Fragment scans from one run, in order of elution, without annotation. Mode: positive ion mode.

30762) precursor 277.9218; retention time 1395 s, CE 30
**+++ over 30%** 107.9666	146.1540	171.9927	264.8560

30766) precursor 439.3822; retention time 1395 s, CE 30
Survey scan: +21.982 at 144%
**+++ over 30%** 89.0593	116.9901	214.0109	276.2974

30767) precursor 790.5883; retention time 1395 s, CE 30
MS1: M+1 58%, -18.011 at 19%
**+++ over 30%** 89.0599	133.0854	174.0038	632.8721

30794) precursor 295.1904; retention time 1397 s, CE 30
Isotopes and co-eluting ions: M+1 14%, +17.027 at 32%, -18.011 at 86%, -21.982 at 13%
**+++ over 30%** 50.5846	69.9099	73.5292	87.2846	98.1702	151.3262

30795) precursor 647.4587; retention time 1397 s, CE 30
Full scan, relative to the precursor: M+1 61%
**+++ over 30%** 647.4593
**++ 5 to 30%** 128.4892	161.6310	170.7459	289.3975	296.4512	318.0814	555.6859

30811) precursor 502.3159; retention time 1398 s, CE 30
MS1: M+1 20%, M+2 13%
**+++ over 30%** 88.1122	333.8597
**++ 5 to 30%** 151.0732	291.9148

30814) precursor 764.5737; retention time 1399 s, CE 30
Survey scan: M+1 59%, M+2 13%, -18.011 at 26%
**+++ over 30%** 102.1274

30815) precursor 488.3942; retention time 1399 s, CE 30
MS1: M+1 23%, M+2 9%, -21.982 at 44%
**+++ over 30%** 64.4342	64.7400	74.6450	89.1088	404.7047

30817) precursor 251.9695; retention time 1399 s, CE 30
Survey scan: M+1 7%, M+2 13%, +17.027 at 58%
**+++ over 30%** 102.1274
**++ 5 to 30%** 88.1117	249.0067

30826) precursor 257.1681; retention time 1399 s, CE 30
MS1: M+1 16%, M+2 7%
**+++ over 30%** 257.1675
**++ 5 to 30%** 175.0898

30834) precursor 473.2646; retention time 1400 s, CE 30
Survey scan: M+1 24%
**+++ over 30%** 59.0603
**++ 5 to 30%** 88.1114	132.8817	135.8468

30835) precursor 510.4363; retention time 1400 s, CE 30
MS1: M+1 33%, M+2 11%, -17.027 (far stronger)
**+++ over 30%** 54.2479	59.5135	115.9064	202.3038

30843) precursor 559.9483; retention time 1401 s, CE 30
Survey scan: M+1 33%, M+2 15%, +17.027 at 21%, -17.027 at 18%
**+++ over 30%** 59.5798	60.0289	64.4064	73.3688	96.5463	525.8984	543.9079

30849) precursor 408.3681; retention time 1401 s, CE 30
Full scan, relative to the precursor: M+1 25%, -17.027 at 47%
**+++ over 30%** 140.0993	214.9768	218.2700

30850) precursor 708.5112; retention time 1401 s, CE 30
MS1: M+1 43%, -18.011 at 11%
**+++ over 30%** 495.2672	551.3300	607.3946
**++ 5 to 30%** 124.0508

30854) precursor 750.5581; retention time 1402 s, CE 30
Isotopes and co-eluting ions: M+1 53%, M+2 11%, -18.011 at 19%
**+++ over 30%** 88.1119

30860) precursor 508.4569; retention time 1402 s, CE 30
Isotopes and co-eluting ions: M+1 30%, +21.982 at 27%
**+++ over 30%** 56.9448	88.1122	127.1280	202.9836	221.1280
**++ 5 to 30%** 155.9709	296.1154	316.1620

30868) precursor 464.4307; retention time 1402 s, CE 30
**+++ over 30%** 74.0962
**++ 5 to 30%** 249.9682	279.0038	284.9751	343.1813

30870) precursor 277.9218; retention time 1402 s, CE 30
**+++ over 30%** 80.7606	107.9581	107.9667	123.2523	136.2932	146.1539	147.6224	169.2437
**++ 5 to 30%** 84.5862	115.8261	137.2776	176.7189

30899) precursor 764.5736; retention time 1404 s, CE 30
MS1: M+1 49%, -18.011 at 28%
**+++ over 30%** 102.1275
**+ up to 5%** 152.5238

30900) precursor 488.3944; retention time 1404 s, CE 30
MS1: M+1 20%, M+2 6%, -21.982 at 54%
**+++ over 30%** 74.0966	88.1122	118.1393	173.0332	180.1346	195.9359

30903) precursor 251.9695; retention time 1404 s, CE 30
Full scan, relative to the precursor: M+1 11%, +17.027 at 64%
**+++ over 30%** 102.1279
**++ 5 to 30%** 78.3276	80.3278	111.5662

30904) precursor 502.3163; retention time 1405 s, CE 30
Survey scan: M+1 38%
**+++ over 30%** 85.9325	88.1122	102.1278	136.1302	239.1272	341.2322

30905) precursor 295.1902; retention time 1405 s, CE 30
**+++ over 30%** 80.6873	82.3829	217.9545	250.2762	267.4116

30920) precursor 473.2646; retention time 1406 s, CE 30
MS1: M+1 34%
**+++ over 30%** 59.0604
**++ 5 to 30%** 206.0119	379.3136

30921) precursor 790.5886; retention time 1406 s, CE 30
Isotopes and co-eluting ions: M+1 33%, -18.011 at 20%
**+++ over 30%** 89.0596	133.0855	141.3922	187.7542	203.1206

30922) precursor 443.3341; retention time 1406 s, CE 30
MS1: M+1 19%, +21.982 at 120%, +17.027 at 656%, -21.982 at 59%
**+++ over 30%** 68.0823	152.0273	443.3369
**++ 5 to 30%** 280.9658

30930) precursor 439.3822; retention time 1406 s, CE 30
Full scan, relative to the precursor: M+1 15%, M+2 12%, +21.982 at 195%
**+++ over 30%** 69.0685	117.1005	133.0862	163.1865	352.2621

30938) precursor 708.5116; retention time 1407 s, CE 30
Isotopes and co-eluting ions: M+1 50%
**+++ over 30%** 495.2673	551.3271	607.3950
**++ 5 to 30%** 631.2640

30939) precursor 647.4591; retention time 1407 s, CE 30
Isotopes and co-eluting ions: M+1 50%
**+++ over 30%** 647.4570
**++ 5 to 30%** 143.1612	147.1160	187.8156	464.9294

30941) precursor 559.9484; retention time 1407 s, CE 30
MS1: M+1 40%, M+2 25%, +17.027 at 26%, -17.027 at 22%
**+++ over 30%** 100.0923	412.0769	525.9009	543.9048

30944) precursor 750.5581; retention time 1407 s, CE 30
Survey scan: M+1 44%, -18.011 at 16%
**+++ over 30%** 88.1119

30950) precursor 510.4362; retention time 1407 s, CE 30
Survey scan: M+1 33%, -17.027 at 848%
**+++ over 30%** 64.3176	69.8046	75.8001	80.8068	91.7729	105.0145	308.6945	333.6597

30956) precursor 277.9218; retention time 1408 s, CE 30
**+++ over 30%** 67.8922	107.9667	212.2598	231.1007

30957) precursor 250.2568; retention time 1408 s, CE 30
**+++ over 30%** 118.1227	119.1262	132.1380	133.1418

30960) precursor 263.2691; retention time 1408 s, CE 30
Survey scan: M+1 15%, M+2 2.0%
**+++ over 30%** 132.1380
**++ 5 to 30%** 146.1541
**+ up to 5%** 72.9968

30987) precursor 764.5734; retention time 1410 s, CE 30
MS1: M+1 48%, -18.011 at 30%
**+++ over 30%** 102.1275

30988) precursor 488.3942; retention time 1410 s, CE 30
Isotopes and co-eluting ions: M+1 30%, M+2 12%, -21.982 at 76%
**+++ over 30%** 76.0196	88.1117	194.0577	244.9668

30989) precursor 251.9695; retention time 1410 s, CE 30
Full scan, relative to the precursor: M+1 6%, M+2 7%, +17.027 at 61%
**+++ over 30%** 102.1271
**++ 5 to 30%** 96.9313	117.8581	121.9084	136.0657

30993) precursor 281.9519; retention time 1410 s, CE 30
**+++ over 30%** 104.9923
**++ 5 to 30%** 84.5328	205.9047

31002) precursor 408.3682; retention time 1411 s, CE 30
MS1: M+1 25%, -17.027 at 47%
**+++ over 30%** 71.9944	89.0598	94.0182	103.0972	120.9502	140.0969	183.1887

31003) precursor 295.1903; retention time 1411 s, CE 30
**+++ over 30%** 60.5821	73.4962	77.7135	81.5901	102.2079	131.2744	134.6744	163.2118	218.5190	261.2758

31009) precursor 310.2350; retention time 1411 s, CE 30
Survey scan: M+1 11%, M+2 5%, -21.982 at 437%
**+++ over 30%** 85.6217	109.8394	194.2682	310.2372

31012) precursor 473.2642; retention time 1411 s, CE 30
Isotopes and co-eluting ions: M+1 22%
**+++ over 30%** 59.0603
**++ 5 to 30%** 57.6374	66.3356	71.2435	94.0126	268.7227	371.5174

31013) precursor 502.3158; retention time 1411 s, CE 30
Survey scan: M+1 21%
**+++ over 30%** 62.0352	76.0263	88.1120	179.0027	263.1901	364.7105

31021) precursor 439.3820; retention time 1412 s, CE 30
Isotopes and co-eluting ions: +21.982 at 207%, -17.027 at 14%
**+++ over 30%** 59.4960	63.1674	84.5841	89.0599	92.6224	325.4255	337.1788

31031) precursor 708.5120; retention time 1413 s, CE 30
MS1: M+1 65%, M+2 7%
**+++ over 30%** 141.1140	143.1141	495.2654	551.3315	607.3906

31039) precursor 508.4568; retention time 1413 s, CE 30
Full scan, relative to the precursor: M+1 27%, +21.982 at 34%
**+++ over 30%** 63.0227	76.9053	88.1119	118.1228	154.8996	171.8114	483.7648

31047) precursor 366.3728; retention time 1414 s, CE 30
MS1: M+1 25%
**+++ over 30%** 75.0024	282.0562	337.9130	366.3747

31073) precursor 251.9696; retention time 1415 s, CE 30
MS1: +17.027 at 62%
**+++ over 30%** 102.1274
**++ 5 to 30%** 83.5468	214.3180	244.4994

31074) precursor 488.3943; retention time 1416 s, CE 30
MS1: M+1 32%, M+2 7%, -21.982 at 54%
**+++ over 30%** 88.1122	126.1144	186.9816	303.7144	373.7192

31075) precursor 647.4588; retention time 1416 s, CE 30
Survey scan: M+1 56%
**+++ over 30%** 647.4561
**++ 5 to 30%** 169.0822	283.2758	371.3356	441.2921	441.7452	553.5691

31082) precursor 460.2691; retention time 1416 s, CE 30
**+++ over 30%** 119.0854	159.0639	383.3166
**++ 5 to 30%** 190.2000

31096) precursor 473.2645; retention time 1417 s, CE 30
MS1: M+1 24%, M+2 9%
**+++ over 30%** 59.0603
**++ 5 to 30%** 146.1655	151.1227

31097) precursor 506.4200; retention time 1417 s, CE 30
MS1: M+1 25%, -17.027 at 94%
**+++ over 30%** 73.2467	88.1122	116.1447	221.7094	253.2835

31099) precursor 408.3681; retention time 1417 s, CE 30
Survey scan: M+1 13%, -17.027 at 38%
**+++ over 30%** 50.9576	62.8430	99.4696

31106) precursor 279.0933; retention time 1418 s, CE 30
**+++ over 30%** 149.0230
**++ 5 to 30%** 68.0152	76.0164	90.1034	167.7935	279.0945

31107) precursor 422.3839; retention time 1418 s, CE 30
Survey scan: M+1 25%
**+++ over 30%** 71.0840	117.9594	188.0910	241.8641

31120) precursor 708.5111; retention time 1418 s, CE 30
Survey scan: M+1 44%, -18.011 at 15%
**+++ over 30%** 495.2650	551.3286	565.9080	607.3901	663.4507
**++ 5 to 30%** 252.1347	293.0047

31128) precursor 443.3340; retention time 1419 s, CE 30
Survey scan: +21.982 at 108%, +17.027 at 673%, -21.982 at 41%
**+++ over 30%** 443.3308
**++ 5 to 30%** 56.5591	56.5627	78.1742	94.5942	97.4528	119.5048	201.2645

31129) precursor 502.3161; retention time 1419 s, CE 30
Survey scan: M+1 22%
**+++ over 30%** 88.1121
**++ 5 to 30%** 81.0270	216.1239	259.3010	438.1345

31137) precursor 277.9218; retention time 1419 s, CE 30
**+++ over 30%** 107.9665	132.1389	146.1534
**++ 5 to 30%** 94.9886	219.9182

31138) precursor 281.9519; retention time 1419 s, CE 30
**+++ over 30%** 63.9693	104.9924	114.3483	119.6363	193.3324

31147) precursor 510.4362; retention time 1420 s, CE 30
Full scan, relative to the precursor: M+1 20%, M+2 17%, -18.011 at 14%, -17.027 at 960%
**+++ over 30%** 77.5331	141.2097	159.3733	229.6247	274.0640	408.9287	458.7354

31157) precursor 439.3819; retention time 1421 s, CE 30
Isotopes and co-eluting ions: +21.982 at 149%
**+++ over 30%** 60.0396	89.0597	181.7868	314.3897

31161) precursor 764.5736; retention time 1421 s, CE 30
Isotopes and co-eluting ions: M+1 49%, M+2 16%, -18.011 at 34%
**+++ over 30%** 102.1274
**+ up to 5%** 467.7255

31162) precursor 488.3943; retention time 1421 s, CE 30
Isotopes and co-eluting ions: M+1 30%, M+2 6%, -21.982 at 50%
**+++ over 30%** 85.2866	112.8899	331.6214	457.2174

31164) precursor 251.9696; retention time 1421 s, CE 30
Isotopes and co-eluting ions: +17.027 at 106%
**+++ over 30%** 102.1272
**++ 5 to 30%** 67.3503	71.6320	155.6457	178.4971

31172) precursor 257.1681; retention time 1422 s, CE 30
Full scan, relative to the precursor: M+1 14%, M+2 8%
**+++ over 30%** 257.1678
**++ 5 to 30%** 233.2695

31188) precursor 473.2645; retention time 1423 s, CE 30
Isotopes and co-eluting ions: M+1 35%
**+++ over 30%** 59.0603
**++ 5 to 30%** 88.1126	121.8614	236.2148

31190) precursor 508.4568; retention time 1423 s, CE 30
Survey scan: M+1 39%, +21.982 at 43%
**+++ over 30%** 76.6245	80.5115	82.1949	88.1121	240.0266	347.7341

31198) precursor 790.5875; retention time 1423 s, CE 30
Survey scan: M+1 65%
**+++ over 30%** 89.0594	133.0858	163.9701	177.1118	184.0731	366.3457	690.7073

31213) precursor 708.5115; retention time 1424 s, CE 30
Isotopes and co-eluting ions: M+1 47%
**+++ over 30%** 495.2656	551.3276	607.3973
**++ 5 to 30%** 496.8049	581.8486	608.3980

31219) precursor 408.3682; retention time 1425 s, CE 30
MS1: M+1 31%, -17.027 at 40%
**+++ over 30%** 62.1329	65.3898	89.2908	104.8157	130.5465	168.9744	233.4076

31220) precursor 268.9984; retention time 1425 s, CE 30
**+++ over 30%** 104.9923
**++ 5 to 30%** 76.9766	221.0620	231.1192

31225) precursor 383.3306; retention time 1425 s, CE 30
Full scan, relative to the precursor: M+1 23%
**+++ over 30%** 383.3325
**++ 5 to 30%** 109.4713	177.1231

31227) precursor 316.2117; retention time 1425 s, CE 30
**+++ over 30%** 52.6413	55.7009	61.6476	72.6579	73.4775	140.5736	150.6362	273.8400	310.0374	316.2071

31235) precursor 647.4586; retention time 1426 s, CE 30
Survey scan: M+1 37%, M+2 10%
**+++ over 30%** 647.4564
**++ 5 to 30%** 183.1230	441.2964	542.4228

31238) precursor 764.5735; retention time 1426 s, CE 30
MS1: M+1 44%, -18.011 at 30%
**+++ over 30%** 102.1274

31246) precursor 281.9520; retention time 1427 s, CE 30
**+++ over 30%** 63.9564	104.9922	239.9779

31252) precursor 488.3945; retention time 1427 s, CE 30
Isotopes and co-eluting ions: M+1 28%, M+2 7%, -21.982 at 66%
**+++ over 30%** 119.7051	183.8959	232.1373

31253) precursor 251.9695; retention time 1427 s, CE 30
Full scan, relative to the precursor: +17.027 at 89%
**+++ over 30%** 102.1276
**++ 5 to 30%** 59.8330	76.6026	175.7774	210.1366

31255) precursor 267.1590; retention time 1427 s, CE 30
**+++ over 30%** 52.2022	92.8811	94.2682	106.8318	113.8296

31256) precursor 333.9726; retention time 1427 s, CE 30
**+++ over 30%** 58.3083	63.1286	104.9928	145.7656	191.5437	253.2107

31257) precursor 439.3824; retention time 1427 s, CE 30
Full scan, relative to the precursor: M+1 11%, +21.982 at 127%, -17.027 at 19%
**+++ over 30%** 60.9728	62.9287	89.0600	169.1659	339.7638

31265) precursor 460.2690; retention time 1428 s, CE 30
**+++ over 30%** 119.0857	159.0642	383.3158
**++ 5 to 30%** 163.9166	344.6922	382.4557	427.0671

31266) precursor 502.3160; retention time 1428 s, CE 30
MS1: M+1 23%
**+++ over 30%** 88.1122
**++ 5 to 30%** 279.6575	355.4997

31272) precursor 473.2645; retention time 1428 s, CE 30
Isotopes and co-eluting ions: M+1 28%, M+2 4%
**+++ over 30%** 59.0601
**++ 5 to 30%** 88.1121	415.7177

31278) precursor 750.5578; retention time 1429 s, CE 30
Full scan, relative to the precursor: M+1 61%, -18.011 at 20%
**+++ over 30%** 88.1119

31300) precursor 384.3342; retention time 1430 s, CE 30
**+++ over 30%** 57.2552	71.4924	76.6260	88.1121	189.8119	384.3350

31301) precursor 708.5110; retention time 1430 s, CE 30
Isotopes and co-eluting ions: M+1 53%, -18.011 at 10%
**+++ over 30%** 240.1183	495.2652	551.3289	607.3898

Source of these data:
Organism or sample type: Caenorhabditis elegans
Mass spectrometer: Thermo Orbitrap ID-X Tribrid
Material: whole worms (day 1 adults)
Medium: NGM plates with OP50, 51 mM NaCl
Genotype: wild type
Time: day 1 adult
Method: positive mode lipidomics, C18
Run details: sample source: C.Elegans tissue
Project: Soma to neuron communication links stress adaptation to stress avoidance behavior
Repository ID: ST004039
